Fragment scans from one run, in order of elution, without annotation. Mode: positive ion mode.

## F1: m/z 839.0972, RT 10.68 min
BIG PEAKS (50-100%): 226.951
MID-SIZE PEAKS (10-50%): 702.863; 771.486; 634.876; 227.957; 566.888; 301.140; 424.490; 295.977; 498.906; 567.904
SMALL PEAKS (0-10%): 770.846; 459.124; 298.974

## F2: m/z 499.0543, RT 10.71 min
BIG PEAKS (50-100%): 226.951
MID-SIZE PEAKS (10-50%): 158.963; 496.344; 496.573; 463.285; 441.288; 184.889; 294.937; 362.927; 388.855; 311.286; 495.772; 192.114; 363.932

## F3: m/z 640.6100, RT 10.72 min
BIG PEAKS (50-100%): 638.392; 283.262; 385.358; 571.424; 521.574; 503.913; 638.665; 158.969; 226.954; 553.290; 568.882; 569.323; 607.918; 437.875

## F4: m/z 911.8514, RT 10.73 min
BIG PEAKS (50-100%): 226.952; 657.342; 658.355
MID-SIZE PEAKS (10-50%): 750.508; 494.562; 441.306; 903.043; 909.662; 566.891; 909.636; 498.898; 545.118; 659.349; 425.280

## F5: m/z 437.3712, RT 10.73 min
BIG PEAKS (50-100%): 184.888; 371.163; 252.877; 400.288; 315.156; 249.260
MID-SIZE PEAKS (10-50%): 435.231; 381.384; 434.335

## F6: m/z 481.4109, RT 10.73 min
BIG PEAKS (50-100%): 441.298
MID-SIZE PEAKS (10-50%): 442.302
SMALL PEAKS (0-10%): 443.302; 210.118; 177.112; 444.801; 311.200; 407.205; 479.770; 376.245; 228.110; 222.917; 479.265; 190.021

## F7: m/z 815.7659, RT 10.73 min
BIG PEAKS (50-100%): 226.950; 158.964; 813.510; 362.921; 677.792; 270.981; 359.263; 398.276; 382.318; 812.696
MID-SIZE PEAKS (10-50%): 244.920; 243.950; 745.505; 447.920

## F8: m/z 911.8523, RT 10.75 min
BIG PEAKS (50-100%): 657.344; 909.649; 226.950; 658.345
MID-SIZE PEAKS (10-50%): 405.139; 312.260; 659.346; 495.291; 566.894; 749.682; 750.519; 430.915; 744.863; 494.561

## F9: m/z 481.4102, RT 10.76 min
BIG PEAKS (50-100%): 441.298
MID-SIZE PEAKS (10-50%): 442.300
SMALL PEAKS (0-10%): 443.305; 479.338; 250.275; 158.958; 427.185; 442.001; 303.246; 414.301; 344.213; 478.038; 283.171; 445.224

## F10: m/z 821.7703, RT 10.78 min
BIG PEAKS (50-100%): 519.298; 227.953; 520.286
MID-SIZE PEAKS (10-50%): 524.321; 226.946; 382.095; 362.926; 200.947; 753.489; 243.206; 543.290; 358.998; 242.920; 311.928

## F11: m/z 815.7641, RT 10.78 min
BIG PEAKS (50-100%): 226.948; 683.446; 813.606; 806.038; 420.880; 441.296; 211.085; 469.934; 442.311; 227.962; 308.980; 399.213; 586.181; 472.936

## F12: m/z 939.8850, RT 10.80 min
BIG PEAKS (50-100%): 226.954; 522.594
MID-SIZE PEAKS (10-50%): 524.609; 523.597; 294.936; 430.913; 566.889; 896.971; 498.892; 219.174; 821.516; 243.939; 525.214; 563.281

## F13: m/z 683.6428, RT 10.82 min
BIG PEAKS (50-100%): 617.567; 176.081; 404.919; 653.559; 442.312; 681.378; 252.879; 447.987; 588.472; 371.199; 430.912; 321.871; 227.005; 580.544

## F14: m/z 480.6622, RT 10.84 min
BIG PEAKS (50-100%): 441.297
MID-SIZE PEAKS (10-50%): 442.300
SMALL PEAKS (0-10%): 411.140; 443.299; 433.270; 247.063; 232.124; 213.070; 231.022; 268.275; 90.891; 478.201; 213.160; 256.260

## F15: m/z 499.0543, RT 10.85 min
BIG PEAKS (50-100%): 226.951
MID-SIZE PEAKS (10-50%): 227.960; 362.926; 158.962; 463.275; 228.956; 441.288
SMALL PEAKS (0-10%): 269.029; 158.871; 262.136; 497.234; 184.889; 97.994; 496.477

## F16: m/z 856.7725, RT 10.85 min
BIG PEAKS (50-100%): 441.298
MID-SIZE PEAKS (10-50%): 442.300
SMALL PEAKS (0-10%): 226.953; 315.154; 854.483; 245.047; 719.875; 443.312; 540.271; 407.904; 107.962; 853.602; 310.921; 657.442

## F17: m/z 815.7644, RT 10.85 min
BIG PEAKS (50-100%): 226.953; 399.208
MID-SIZE PEAKS (10-50%): 813.498; 514.798; 401.940; 409.247; 470.081; 217.129; 344.244; 601.856; 200.956; 813.457; 90.975; 240.897

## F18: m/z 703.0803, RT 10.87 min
BIG PEAKS (50-100%): 430.912; 226.951
MID-SIZE PEAKS (10-50%): 158.964; 498.900; 701.395; 566.888; 700.453; 699.493; 431.918; 294.940; 281.167; 159.966
SMALL PEAKS (0-10%): 421.856; 620.398

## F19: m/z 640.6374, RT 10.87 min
BIG PEAKS (50-100%): 637.423; 226.950; 638.463; 570.316; 579.648; 158.963; 173.081; 215.061; 638.416; 165.013; 504.917; 300.967; 538.605; 331.262

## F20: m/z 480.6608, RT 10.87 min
BIG PEAKS (50-100%): 441.297
MID-SIZE PEAKS (10-50%): 442.301; 256.257; 207.160; 411.237
SMALL PEAKS (0-10%): 338.164; 97.061; 213.163; 376.855; 311.707; 258.264; 345.000; 199.095; 407.200

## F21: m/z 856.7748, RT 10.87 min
BIG PEAKS (50-100%): 441.298
MID-SIZE PEAKS (10-50%): 442.300; 226.952
SMALL PEAKS (0-10%): 315.158; 853.625; 553.357; 443.300; 445.300; 624.868; 115.052; 853.583; 230.143; 540.275; 362.917

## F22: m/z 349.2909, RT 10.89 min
BIG PEAKS (50-100%): 347.319; 347.259; 246.197; 142.122; 320.142; 347.158; 226.062; 308.879; 166.057

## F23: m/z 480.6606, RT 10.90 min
BIG PEAKS (50-100%): 441.297
MID-SIZE PEAKS (10-50%): 442.299; 478.306; 477.317
SMALL PEAKS (0-10%): 377.199; 395.675; 477.526; 409.210; 254.267; 258.277; 345.200; 228.232; 443.292; 308.145

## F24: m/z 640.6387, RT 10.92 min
BIG PEAKS (50-100%): 573.948; 637.405; 571.843; 603.409; 352.910; 471.116; 504.995; 469.935; 634.323; 318.862; 345.227; 371.166; 638.345; 449.244

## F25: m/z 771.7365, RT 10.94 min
BIG PEAKS (50-100%): 226.950; 430.910
MID-SIZE PEAKS (10-50%): 158.963; 498.903; 566.888; 517.275; 362.925; 237.215; 768.149; 294.936; 161.133; 702.861; 74.009; 469.929

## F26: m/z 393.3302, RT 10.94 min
BIG PEAKS (50-100%): 161.095; 390.269; 322.221; 184.886; 243.936; 271.122; 391.149; 331.020; 362.180; 279.068; 172.112
MID-SIZE PEAKS (10-50%): 200.945

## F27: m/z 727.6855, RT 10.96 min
BIG PEAKS (50-100%): 685.444; 725.466
MID-SIZE PEAKS (10-50%): 226.951; 158.961; 216.920; 595.811; 592.808; 369.218; 259.141; 507.392; 651.413; 300.970; 544.345; 349.177

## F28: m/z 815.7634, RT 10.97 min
BIG PEAKS (50-100%): 226.950; 294.943; 813.514
MID-SIZE PEAKS (10-50%): 426.322; 399.210; 547.074; 107.044; 677.114; 401.235; 759.547; 254.908; 694.759; 179.024; 265.962

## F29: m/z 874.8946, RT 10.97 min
BIG PEAKS (50-100%): 455.310; 441.295; 456.312
MID-SIZE PEAKS (10-50%): 226.950; 442.297; 158.964; 809.869; 430.919; 200.955; 376.268; 741.897; 130.989; 443.339; 839.485

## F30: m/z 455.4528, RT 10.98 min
BIG PEAKS (50-100%): 453.298; 453.207; 252.877; 453.234; 371.161; 419.750
MID-SIZE PEAKS (10-50%): 452.305; 203.922; 453.331; 259.154; 453.800; 310.889; 315.155; 305.176

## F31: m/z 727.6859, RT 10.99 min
BIG PEAKS (50-100%): 685.436; 725.449; 686.449; 320.877
MID-SIZE PEAKS (10-50%): 524.825; 226.950; 298.246; 362.926; 306.188; 695.494; 294.250; 265.964; 590.727; 641.351

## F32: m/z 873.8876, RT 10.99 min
BIG PEAKS (50-100%): 455.311; 441.295; 226.950
MID-SIZE PEAKS (10-50%): 456.317; 442.303; 438.507; 243.945; 158.963; 167.007; 430.911; 673.459; 294.939; 270.725; 172.114

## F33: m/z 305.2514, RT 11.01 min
BIG PEAKS (50-100%): 239.149; 138.945; 206.971; 244.035; 303.118; 245.084; 303.141

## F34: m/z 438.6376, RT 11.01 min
BIG PEAKS (50-100%): 371.164; 242.285; 300.988; 253.136; 226.953
MID-SIZE PEAKS (10-50%): 303.205; 315.152; 156.134; 436.302; 370.210; 386.398; 167.036; 233.104; 176.108

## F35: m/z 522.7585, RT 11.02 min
BIG PEAKS (50-100%): 480.517; 455.311
MID-SIZE PEAKS (10-50%): 520.575; 453.170; 270.311; 388.848; 456.850; 184.887; 489.272; 520.340; 456.318; 481.512; 507.411; 442.291

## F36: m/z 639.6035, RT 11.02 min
BIG PEAKS (50-100%): 226.946; 569.321; 430.912; 236.241; 363.935; 311.295
MID-SIZE PEAKS (10-50%): 469.921; 265.969; 139.039; 207.100; 362.934; 636.454; 204.964; 243.933

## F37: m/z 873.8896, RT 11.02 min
BIG PEAKS (50-100%): 441.298; 455.314; 226.951
MID-SIZE PEAKS (10-50%): 456.317; 438.497; 442.297; 430.918; 158.962; 443.303; 458.279; 566.888; 129.991; 439.497; 805.632

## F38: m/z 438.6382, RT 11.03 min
BIG PEAKS (50-100%): 371.161; 357.157; 62.952; 436.371; 175.108; 243.283; 352.148; 416.747; 315.170; 197.188; 228.272; 242.276; 304.978; 321.867

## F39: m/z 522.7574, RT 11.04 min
BIG PEAKS (50-100%): 480.517; 270.321; 184.884; 456.320; 455.306
MID-SIZE PEAKS (10-50%): 520.564; 503.302; 352.256; 342.941; 249.112; 407.268; 520.312; 232.121; 252.886

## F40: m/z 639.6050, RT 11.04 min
BIG PEAKS (50-100%): 283.266; 576.581; 122.100; 299.192; 569.317; 301.218; 159.134; 252.876; 487.319; 203.085; 259.128
MID-SIZE PEAKS (10-50%): 157.102; 165.016; 214.157

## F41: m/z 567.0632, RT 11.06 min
BIG PEAKS (50-100%): 226.949; 362.925; 430.913
MID-SIZE PEAKS (10-50%): 158.961; 294.940; 265.958; 564.646; 532.361; 564.346; 523.296; 565.329
SMALL PEAKS (0-10%): 404.694; 282.313; 524.507

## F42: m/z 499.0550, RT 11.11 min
BIG PEAKS (50-100%): 226.951
MID-SIZE PEAKS (10-50%): 455.313; 158.964; 456.315; 362.923; 496.275; 496.828; 457.311
SMALL PEAKS (0-10%): 430.909; 294.937; 497.282; 127.036; 369.796; 320.873

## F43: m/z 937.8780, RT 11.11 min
BIG PEAKS (50-100%): 226.951; 455.310
MID-SIZE PEAKS (10-50%): 456.319; 522.602; 515.885; 634.862; 775.516; 933.640; 362.930; 408.397; 430.906; 441.303; 523.611; 158.958

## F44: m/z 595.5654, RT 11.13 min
BIG PEAKS (50-100%): 226.951; 525.288; 388.856; 254.277
MID-SIZE PEAKS (10-50%): 320.863; 538.602; 561.858; 158.960; 473.315; 441.292; 562.844; 243.112; 355.096; 184.889

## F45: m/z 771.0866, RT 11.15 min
BIG PEAKS (50-100%): 226.952
MID-SIZE PEAKS (10-50%): 430.910; 498.902; 362.924; 634.876; 265.966; 566.884; 158.963; 535.312; 380.246; 441.303; 227.957; 449.276; 472.906

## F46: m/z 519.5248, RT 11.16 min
BIG PEAKS (50-100%): 517.368; 455.313; 270.316; 503.321; 441.288; 503.291
MID-SIZE PEAKS (10-50%): 287.146; 268.314; 379.920; 309.116; 242.914; 369.792; 245.080; 300.905

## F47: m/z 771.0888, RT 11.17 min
BIG PEAKS (50-100%): 226.952; 430.916; 362.925; 566.886; 702.871
MID-SIZE PEAKS (10-50%): 498.901; 634.876; 567.900; 337.832; 707.482; 502.936; 465.225; 500.894; 767.682

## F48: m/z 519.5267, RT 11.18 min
BIG PEAKS (50-100%): 455.310; 517.367; 503.315; 407.247; 477.318
MID-SIZE PEAKS (10-50%): 403.911; 330.842; 480.516; 517.227; 442.302; 240.147; 320.869; 453.925; 158.966

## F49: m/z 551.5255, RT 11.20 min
BIG PEAKS (50-100%): 481.262; 482.267; 298.344; 426.237; 156.079; 289.089; 375.135; 521.343; 465.254; 122.089; 265.163; 270.978; 218.072; 367.189

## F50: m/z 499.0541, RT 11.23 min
BIG PEAKS (50-100%): 226.951
MID-SIZE PEAKS (10-50%): 455.314; 456.320; 158.963; 362.932; 497.232; 452.494; 463.282; 227.959; 175.014; 426.360; 456.259
SMALL PEAKS (0-10%): 320.863; 433.319

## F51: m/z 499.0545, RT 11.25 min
BIG PEAKS (50-100%): 226.952
MID-SIZE PEAKS (10-50%): 455.311; 362.931; 158.964; 452.486; 227.955; 453.480; 298.965; 430.910; 497.324
SMALL PEAKS (0-10%): 201.167; 306.161; 456.310; 463.282

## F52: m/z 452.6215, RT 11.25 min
BIG PEAKS (50-100%): 413.280; 256.265; 151.152; 166.091; 197.966; 381.299; 365.118; 414.285; 254.134; 382.901; 102.098; 450.328; 284.298

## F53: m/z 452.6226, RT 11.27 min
BIG PEAKS (50-100%): 228.231; 135.113; 271.082; 313.131; 413.277; 169.097; 216.929; 318.893; 242.288; 393.207; 189.018; 229.229; 382.087; 293.100

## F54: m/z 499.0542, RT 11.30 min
BIG PEAKS (50-100%): 226.951
MID-SIZE PEAKS (10-50%): 455.311; 452.483; 294.937; 158.964; 362.927; 456.316; 497.287; 463.273; 184.888
SMALL PEAKS (0-10%): 90.980; 227.954; 227.025; 175.015

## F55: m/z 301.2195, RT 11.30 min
BIG PEAKS (50-100%): 283.176; 299.140; 221.978; 252.875; 298.342; 253.870; 189.992; 243.115; 258.286
MID-SIZE PEAKS (10-50%): 299.344

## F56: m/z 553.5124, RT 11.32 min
BIG PEAKS (50-100%): 497.277
MID-SIZE PEAKS (10-50%): 551.354; 498.283; 550.632; 441.216; 499.283
SMALL PEAKS (0-10%): 226.952; 551.622; 551.843; 158.959; 546.617; 186.086; 271.150; 543.384

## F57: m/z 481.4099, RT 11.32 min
BIG PEAKS (50-100%): 441.298
MID-SIZE PEAKS (10-50%): 442.303; 410.228; 284.307; 479.509; 245.111; 243.935; 174.942; 443.308; 129.991; 242.920; 295.934; 256.256; 478.278

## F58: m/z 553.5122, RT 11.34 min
BIG PEAKS (50-100%): 497.277; 551.356; 498.278
MID-SIZE PEAKS (10-50%): 550.629; 216.915; 352.890; 499.280; 303.118; 482.273
SMALL PEAKS (0-10%): 441.213; 551.835; 551.632; 550.557; 471.224

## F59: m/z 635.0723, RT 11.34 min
BIG PEAKS (50-100%): 226.950
MID-SIZE PEAKS (10-50%): 158.963; 362.926; 498.899; 430.909; 108.082; 633.413; 265.969; 431.914; 213.078; 467.237; 197.971; 294.936; 388.865

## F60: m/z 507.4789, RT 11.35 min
BIG PEAKS (50-100%): 441.294; 469.324; 437.237; 505.386; 505.789; 505.322; 271.154; 129.984; 433.765; 259.118; 496.320; 226.951; 254.286; 439.224

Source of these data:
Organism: Cyanobacteria
Mass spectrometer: maXis
Preparation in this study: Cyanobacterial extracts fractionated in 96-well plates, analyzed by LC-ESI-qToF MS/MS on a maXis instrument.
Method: LC-ESI-qToF MS/MS, maXis
Title: Cyanobacteria
Repository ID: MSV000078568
